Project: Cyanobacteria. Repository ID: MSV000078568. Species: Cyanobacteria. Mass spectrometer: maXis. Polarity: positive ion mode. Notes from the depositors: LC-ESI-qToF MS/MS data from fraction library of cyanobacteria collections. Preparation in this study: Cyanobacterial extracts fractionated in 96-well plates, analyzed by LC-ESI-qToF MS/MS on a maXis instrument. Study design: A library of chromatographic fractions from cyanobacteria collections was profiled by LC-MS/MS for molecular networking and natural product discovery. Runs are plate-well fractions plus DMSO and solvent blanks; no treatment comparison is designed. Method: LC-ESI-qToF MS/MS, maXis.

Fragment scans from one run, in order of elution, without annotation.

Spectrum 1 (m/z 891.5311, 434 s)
184.0711	100
316.0988	10
319.2560	10
371.1336	10
434.1419	10
483.1640	10
532.2931	11
565.3713	10
625.3437	12
627.4445	12
653.3907	14
865.5507	10
872.5035	10
877.5430	9

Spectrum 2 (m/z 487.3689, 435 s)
124.9993	79
142.9393	71
213.1134	76
227.0949	74
231.1257	67
237.0239	71
313.2723	100
358.1964	58
409.2376	61
419.1126	57
444.0048	54
455.7019	75
485.2555	82
485.4195	60

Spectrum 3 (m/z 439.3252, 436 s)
171.0775	81
184.0652	71
189.0870	73
230.0528	69
244.2141	62
290.1062	84
291.1716	79
369.3029	66
389.0985	78
391.7057	100
402.1940	64
430.7396	66
431.7687	70
437.7821	65

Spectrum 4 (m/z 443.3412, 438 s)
109.1010	100
187.0237	63
213.1297	53
231.0743	50
239.2384	54
298.1687	50
307.2061	58
314.8763	49
318.9254	56
333.2214	49
343.3502	63
382.2779	60
399.2339	57
404.2764	50

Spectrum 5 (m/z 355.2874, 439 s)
135.0793	52
205.1572	49
220.9348	100
253.0356	67
253.0736	53
257.1170	64
288.9414	46
296.1240	67
302.3141	47
313.0349	47
313.2920	75
314.2897	51
331.2894	46
353.2067	47

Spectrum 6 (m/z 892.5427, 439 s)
184.0732	100
258.2737	11
313.2774	19
351.2282	11
422.3912	11
497.3017	19
510.4082	13
512.1949	11
669.3950	12
697.4414	11
707.4163	13
874.5099	12
889.5262	16
892.5397	12

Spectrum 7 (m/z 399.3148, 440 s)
100.0767	18
133.0972	19
141.0754	19
255.1145	20
268.1344	19
275.1278	18
289.1037	22
289.2188	18
313.2249	19
325.2727	25
333.2468	21
354.1960	19
355.1368	21
397.2339	100

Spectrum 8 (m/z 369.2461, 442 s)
119.0459	35
146.9168	36
152.9852	32
159.1011	45
162.1228	34
206.0844	46
219.0953	43
236.1176	43
258.2861	35
316.0737	37
326.3250	38
339.2317	37
349.1160	46
367.2198	100

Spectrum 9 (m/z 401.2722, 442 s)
133.1017	7
173.1375	7
247.1307	7
253.1239	7
258.9038	8
259.1623	8
263.1193	10
303.1343	7
319.1935	7
361.2008	8
368.2019	7
392.7540	7
399.3072	100
401.2664	90

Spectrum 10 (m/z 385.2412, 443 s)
177.0867	8
181.0820	7
204.1099	7
205.1199	7
217.1179	9
257.1489	53
258.1547	11
261.1478	7
297.1808	7
298.1908	100
299.1917	20
315.1940	16
339.1920	31
340.1973	9

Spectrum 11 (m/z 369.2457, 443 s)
122.0507	40
129.0639	45
131.0796	37
135.0537	39
171.1166	45
236.1422	34
249.1468	37
270.3289	36
282.2278	54
286.1804	40
327.1418	46
330.1655	35
367.2213	100
367.2671	35

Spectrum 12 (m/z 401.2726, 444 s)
131.0887	8
161.1007	8
179.0403	8
189.1664	8
199.0259	7
238.2173	7
294.8613	7
309.2851	8
314.1609	7
335.1714	9
378.1910	7
399.2688	8
399.3063	100
399.3650	8

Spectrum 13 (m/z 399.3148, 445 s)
120.0253	70
142.9444	57
197.0905	54
231.9860	53
259.1700	58
262.9227	55
275.1147	53
289.1715	60
330.9474	62
355.1679	83
361.1407	62
361.2429	54
383.3255	55
397.2377	100

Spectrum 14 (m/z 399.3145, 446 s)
149.0938	48
159.1238	49
190.1010	65
203.1040	76
257.1457	51
270.2832	66
299.2832	49
332.9634	51
340.3841	57
345.2003	54
355.1608	52
365.0887	55
371.1834	60
397.2383	100

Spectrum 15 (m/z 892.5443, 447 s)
184.0716	100
185.0778	34
195.1171	12
264.9695	11
313.2717	15
329.1718	13
373.1087	16
397.1845	12
475.3288	13
497.3015	13
499.2486	12
665.3801	12
748.4540	11
872.4914	13

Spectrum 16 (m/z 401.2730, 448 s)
149.0938	7
163.0926	9
209.1187	9
210.1215	12
249.0999	8
259.1091	7
294.2364	8
313.3343	8
368.2635	7
381.1970	11
393.7136	8
399.2479	8
399.3090	100
399.3692	8

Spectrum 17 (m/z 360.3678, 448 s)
91.0505	23
91.0684	12
93.0602	10
135.1140	10
153.0248	10
158.9632	10
199.1861	10
205.1087	9
268.2997	100
269.3041	23
274.2109	10
303.2457	10
310.9081	10
358.3674	10

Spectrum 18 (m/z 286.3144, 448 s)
105.0694	40
131.0888	41
145.8960	45
187.1490	45
220.9318	47
228.1069	42
258.0242	32
263.9727	45
269.0813	39
269.2339	33
284.2948	63
284.3298	100

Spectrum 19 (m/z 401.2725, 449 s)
119.0809	2
257.1683	2
274.1296	2
342.2045	2
343.1903	2
361.2999	2
368.6802	2
376.1005	2
388.7025	2
398.7520	3
399.2214	3
399.2615	2
399.3070	28
401.2668	100

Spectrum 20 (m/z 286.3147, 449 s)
113.1322	8
131.0023	9
187.0239	7
220.9438	6
229.2146	7
235.0794	11
239.1155	8
240.2371	7
241.1882	7
256.1256	9
265.0734	10
271.2496	8
284.3268	25
286.3104	100

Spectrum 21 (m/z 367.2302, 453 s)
114.0612	100
116.0638	73
123.1040	71
131.0067	71
152.0464	85
177.1200	68
219.1337	79
251.1551	76
271.1312	73
296.6823	77
347.2627	74
351.1347	70
365.1541	79
365.3168	71

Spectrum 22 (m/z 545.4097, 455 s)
141.0658	89
151.1102	96
250.1843	81
276.9461	96
289.1436	91
326.8644	81
351.1194	85
360.2594	83
430.7184	87
498.4678	85
515.2706	94
530.5075	100
542.2245	94
543.2995	83

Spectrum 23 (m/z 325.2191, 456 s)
115.0549	58
131.0523	55
143.0848	53
145.1001	51
194.0483	54
196.1137	59
211.1498	55
217.1818	54
233.1940	59
256.1381	72
265.1789	50
286.3017	54
305.2487	59
307.2610	100

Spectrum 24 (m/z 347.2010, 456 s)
93.0737	33
105.0653	32
133.1087	34
170.0994	34
178.0936	33
189.1243	33
194.1037	35
203.1352	31
241.1601	49
260.1577	35
281.1864	35
299.1972	53
327.2328	61
345.2404	100

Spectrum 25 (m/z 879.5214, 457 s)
184.0744	100
185.0799	13
234.0537	12
313.2722	13
315.1076	10
347.2061	16
403.1766	11
497.3065	10
498.3147	11
679.4003	12
842.5184	13
859.5418	14
860.5293	15
877.4929	28

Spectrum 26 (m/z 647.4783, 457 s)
325.1947	4
337.2627	4
341.1805	11
342.1823	17
343.1866	7
347.1945	100
348.2008	15
358.3283	4
360.1974	5
376.2932	5
383.2098	5
385.2255	5
425.2223	7
647.4719	19

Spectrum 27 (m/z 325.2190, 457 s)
95.0872	68
119.0869	64
137.1016	55
154.0755	60
182.1269	57
183.1194	59
211.0595	56
217.0587	57
217.1174	56
239.1800	100
265.2548	58
267.2748	56
270.1623	66
277.1783	92

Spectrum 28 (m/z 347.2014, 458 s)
148.0967	41
157.1022	100
175.1550	43
186.1387	45
201.1460	59
203.1410	39
209.1386	64
235.1769	40
237.1581	43
262.1875	42
263.1799	56
299.2007	75
329.2442	41
345.2424	60

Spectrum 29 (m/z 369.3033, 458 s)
124.9883	16
137.0644	15
141.0566	17
141.0731	18
147.0715	16
147.1172	18
151.1055	16
162.9477	15
201.1036	15
275.1873	20
277.1735	17
367.1574	15
367.2212	100
367.2766	18

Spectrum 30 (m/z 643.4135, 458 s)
121.0633	12
155.0876	12
277.1454	12
278.1436	12
313.2674	15
341.1775	100
342.1881	20
343.1843	14
347.1978	14
359.1943	18
365.2410	14
374.8854	12
382.2025	15
463.3367	14
